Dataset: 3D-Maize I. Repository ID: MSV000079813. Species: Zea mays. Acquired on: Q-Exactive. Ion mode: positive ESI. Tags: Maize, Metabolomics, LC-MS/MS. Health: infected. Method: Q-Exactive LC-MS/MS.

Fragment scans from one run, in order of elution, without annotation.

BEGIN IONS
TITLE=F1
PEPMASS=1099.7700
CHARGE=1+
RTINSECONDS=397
313.181 97
314.189 13
329.161 10
553.390 100
554.393 29
569.364 67
570.369 21
END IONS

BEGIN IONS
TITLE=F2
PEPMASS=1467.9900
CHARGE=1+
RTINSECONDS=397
105.002 5
184.073 34
405.138 9
519.301 8
556.197 10
629.240 5
659.361 10
681.350 19
937.585 100
938.587 59
939.599 4
END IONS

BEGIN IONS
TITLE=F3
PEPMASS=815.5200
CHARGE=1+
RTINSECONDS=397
81.071 6
95.087 9
151.077 8
180.140 6
184.076 19
276.200 6
395.358 6
403.760 5
425.515 5
535.287 32
536.298 9
636.607 8
687.461 6
815.525 100
END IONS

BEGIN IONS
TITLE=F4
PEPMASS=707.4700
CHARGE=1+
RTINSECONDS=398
81.071 23
85.102 9
87.045 21
95.087 21
105.001 7
107.087 7
109.103 11
116.072 7
134.982 100
176.092 36
177.115 10
178.111 27
283.266 7
461.947 5
527.159 5
595.468 46
596.475 35
597.494 32
END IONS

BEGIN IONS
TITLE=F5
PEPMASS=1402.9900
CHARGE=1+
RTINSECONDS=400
459.220 9
460.222 7
533.255 85
534.258 41
535.260 9
592.267 27
593.275 100
594.278 44
595.285 8
871.572 67
872.576 63
873.580 24
END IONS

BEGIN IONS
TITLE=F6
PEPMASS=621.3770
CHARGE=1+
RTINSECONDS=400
313.181 100
314.184 21
553.390 92
554.394 39
555.404 7
END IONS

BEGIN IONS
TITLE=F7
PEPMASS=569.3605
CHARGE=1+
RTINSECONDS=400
81.071 20
83.087 19
95.087 38
97.103 23
109.102 100
119.087 22
121.102 25
123.118 17
145.103 15
175.151 16
185.119 23
197.134 13
215.129 16
223.151 14
283.264 15
311.295 91
331.401 13
408.917 13
END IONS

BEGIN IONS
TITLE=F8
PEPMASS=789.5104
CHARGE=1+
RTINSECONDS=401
81.071 3
83.087 2
85.102 2
86.098 2
95.087 4
109.102 2
133.103 1
184.074 31
185.078 1
198.974 19
505.284 2
511.288 12
512.302 4
533.271 20
534.285 5
573.495 2
613.494 4
789.512 100
END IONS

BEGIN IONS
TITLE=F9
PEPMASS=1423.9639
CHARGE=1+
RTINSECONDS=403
313.180 12
539.242 100
540.245 50
541.250 8
553.390 13
554.394 5
615.257 5
893.554 15
894.557 15
895.571 5
END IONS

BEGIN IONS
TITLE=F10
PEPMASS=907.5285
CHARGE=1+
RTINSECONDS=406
313.273 5
525.226 14
526.228 5
549.493 5
553.221 100
554.224 37
555.226 6
629.238 12
630.251 4
END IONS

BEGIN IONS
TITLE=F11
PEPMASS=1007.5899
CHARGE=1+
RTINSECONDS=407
405.142 4
521.315 7
659.370 5
683.375 19
684.365 4
939.602 100
940.604 71
941.621 14
END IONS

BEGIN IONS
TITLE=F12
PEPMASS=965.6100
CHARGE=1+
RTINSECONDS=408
81.071 5
85.030 6
91.040 3
95.087 11
97.030 10
101.024 3
311.296 3
347.098 3
405.144 10
521.309 8
523.333 6
683.359 23
684.374 4
685.390 18
686.391 4
711.368 5
782.082 3
965.614 100
END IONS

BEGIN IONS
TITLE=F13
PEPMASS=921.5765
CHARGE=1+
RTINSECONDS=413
497.255 100
498.258 46
549.218 19
550.226 11
555.270 17
570.293 15
571.300 14
581.239 69
582.244 72
583.253 30
599.251 24
600.269 13
625.264 24
626.283 13
642.281 18
643.279 35
644.289 13
921.587 18
END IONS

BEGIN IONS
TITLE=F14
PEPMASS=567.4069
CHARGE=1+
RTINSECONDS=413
76.930 6
81.071 9
95.087 20
97.102 8
107.087 9
109.103 10
115.946 5
119.087 7
121.102 6
133.103 7
160.868 5
161.135 6
313.180 90
314.185 12
327.197 100
328.205 17
359.985 5
567.402 94
END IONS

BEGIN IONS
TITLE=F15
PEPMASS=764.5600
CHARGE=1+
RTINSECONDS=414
81.071 5
83.087 3
95.086 7
109.102 3
176.994 3
195.003 43
198.977 3
574.499 3
575.502 10
576.519 4
577.529 3
593.451 5
764.564 100
END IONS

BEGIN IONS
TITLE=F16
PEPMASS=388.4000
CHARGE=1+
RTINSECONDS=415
91.055 100
92.059 7
155.070 12
296.331 59
297.334 15
END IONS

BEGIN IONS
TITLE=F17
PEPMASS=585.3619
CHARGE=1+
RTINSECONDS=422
312.179 7
313.180 100
314.185 18
345.153 98
346.157 22
585.371 19
END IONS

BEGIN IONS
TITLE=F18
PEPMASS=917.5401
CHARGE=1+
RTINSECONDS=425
551.233 7
561.211 25
562.225 9
579.224 100
580.227 41
581.242 7
593.248 9
609.247 7
621.231 15
622.250 8
638.236 16
639.244 67
640.247 32
641.266 7
END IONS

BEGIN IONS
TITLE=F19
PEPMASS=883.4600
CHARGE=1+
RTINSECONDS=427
89.061 3
117.092 3
198.967 4
270.986 24
289.000 5
323.201 13
329.028 32
547.235 53
579.268 5
605.238 71
606.242 34
607.253 39
736.539 3
883.458 100
END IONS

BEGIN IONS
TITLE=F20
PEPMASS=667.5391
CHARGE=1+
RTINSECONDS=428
81.071 1
87.045 1
97.081 1
138.040 1
149.194 1
255.234 2
273.847 1
283.268 5
311.297 2
667.541 100
END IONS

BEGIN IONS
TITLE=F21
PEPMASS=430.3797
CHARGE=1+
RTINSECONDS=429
163.112 6
164.083 34
165.091 100
166.094 14
177.091 4
205.122 12
430.380 64
END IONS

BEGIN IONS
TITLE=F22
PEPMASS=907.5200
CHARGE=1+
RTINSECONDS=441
441.199 9
468.181 4
495.168 38
496.171 30
497.179 13
541.211 23
542.220 13
553.221 37
554.227 18
569.202 100
570.205 55
571.204 19
597.201 20
598.212 10
628.215 67
629.220 79
630.221 50
631.241 4
END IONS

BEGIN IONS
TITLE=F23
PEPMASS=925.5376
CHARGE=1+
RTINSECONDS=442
184.076 10
271.335 7
527.214 7
528.210 50
529.221 7
538.240 10
539.245 13
553.230 13
571.230 100
572.244 36
597.259 31
598.260 10
615.228 6
647.253 8
683.284 85
684.283 43
886.282 7
925.538 41
END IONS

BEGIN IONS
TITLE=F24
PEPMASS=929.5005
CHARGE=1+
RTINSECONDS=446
574.183 74
575.188 100
576.190 51
577.195 11
591.187 19
592.199 12
619.181 18
620.193 5
650.204 5
651.207 65
652.210 32
653.224 12
792.599 41
793.597 41
794.612 12
END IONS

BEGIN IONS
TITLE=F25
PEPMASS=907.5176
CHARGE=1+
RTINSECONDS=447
469.191 6
495.166 39
496.169 37
497.169 18
539.242 16
541.207 23
542.221 9
553.221 43
554.227 17
569.203 97
570.205 54
571.204 16
597.197 21
598.211 9
628.216 80
629.221 100
630.220 55
631.223 15
END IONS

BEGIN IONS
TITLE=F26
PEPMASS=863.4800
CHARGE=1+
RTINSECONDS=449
375.257 13
377.272 14
637.481 100
638.485 39
794.601 22
795.620 4
863.490 24
END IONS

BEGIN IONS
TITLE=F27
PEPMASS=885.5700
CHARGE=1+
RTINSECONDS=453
270.990 4
329.033 7
475.213 14
476.222 5
519.241 11
533.262 15
547.234 66
548.238 28
549.259 7
579.264 9
593.278 15
605.236 10
606.243 14
607.255 100
608.259 57
609.265 8
867.562 6
868.563 6
END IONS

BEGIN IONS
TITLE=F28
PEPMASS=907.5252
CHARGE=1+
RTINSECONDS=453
495.170 5
496.178 4
525.226 17
539.242 17
553.221 100
554.224 43
555.243 9
569.204 31
570.210 12
628.216 20
629.228 49
630.229 22
907.532 13
END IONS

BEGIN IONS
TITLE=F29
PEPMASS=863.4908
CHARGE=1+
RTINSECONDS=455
329.032 9
335.262 4
375.258 15
377.271 13
583.261 10
607.260 5
637.377 5
637.479 100
638.482 50
794.608 9
863.500 24
END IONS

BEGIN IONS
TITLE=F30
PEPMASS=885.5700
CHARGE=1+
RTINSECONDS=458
270.989 4
329.033 8
475.211 10
519.242 11
547.234 85
548.237 33
549.258 7
579.246 13
580.271 5
605.234 9
606.245 15
607.162 4
607.254 100
608.259 61
609.267 8
857.559 6
END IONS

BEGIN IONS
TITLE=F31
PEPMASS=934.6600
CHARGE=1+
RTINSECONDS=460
81.071 18
83.087 10
91.040 10
95.087 18
109.103 13
263.241 10
313.273 100
314.282 16
337.273 45
339.289 35
575.502 27
576.517 13
577.518 33
597.280 14
657.302 10
866.665 40
867.670 32
868.690 10
END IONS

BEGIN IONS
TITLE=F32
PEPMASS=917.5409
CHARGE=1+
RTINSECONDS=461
474.204 100
475.210 49
487.213 17
506.231 50
507.234 15
519.215 16
529.225 13
533.217 51
534.224 52
535.231 14
561.249 26
562.253 14
589.242 21
607.252 15
620.263 39
621.267 22
900.538 13
917.539 34
END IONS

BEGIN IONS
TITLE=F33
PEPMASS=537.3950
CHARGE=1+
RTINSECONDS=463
369.208 1
537.395 100
END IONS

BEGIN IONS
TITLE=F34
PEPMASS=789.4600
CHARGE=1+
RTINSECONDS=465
146.982 5
176.992 4
184.073 19
198.974 100
199.978 4
216.985 6
789.463 28
END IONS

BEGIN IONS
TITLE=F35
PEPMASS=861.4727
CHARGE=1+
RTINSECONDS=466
86.098 13
90.978 12
146.982 25
184.076 13
198.975 51
226.951 14
270.985 19
329.027 33
375.250 15
583.251 41
605.238 27
635.463 44
636.469 24
637.477 23
792.497 12
793.507 24
794.525 15
861.475 100
END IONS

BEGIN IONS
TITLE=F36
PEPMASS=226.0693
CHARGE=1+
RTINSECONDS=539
86.061 7
90.977 51
146.963 5
155.059 5
158.081 100
159.086 7
163.942 14
165.043 7
170.083 7
181.952 12
184.971 7
185.930 4
203.941 14
208.064 5
208.946 5
226.071 4
END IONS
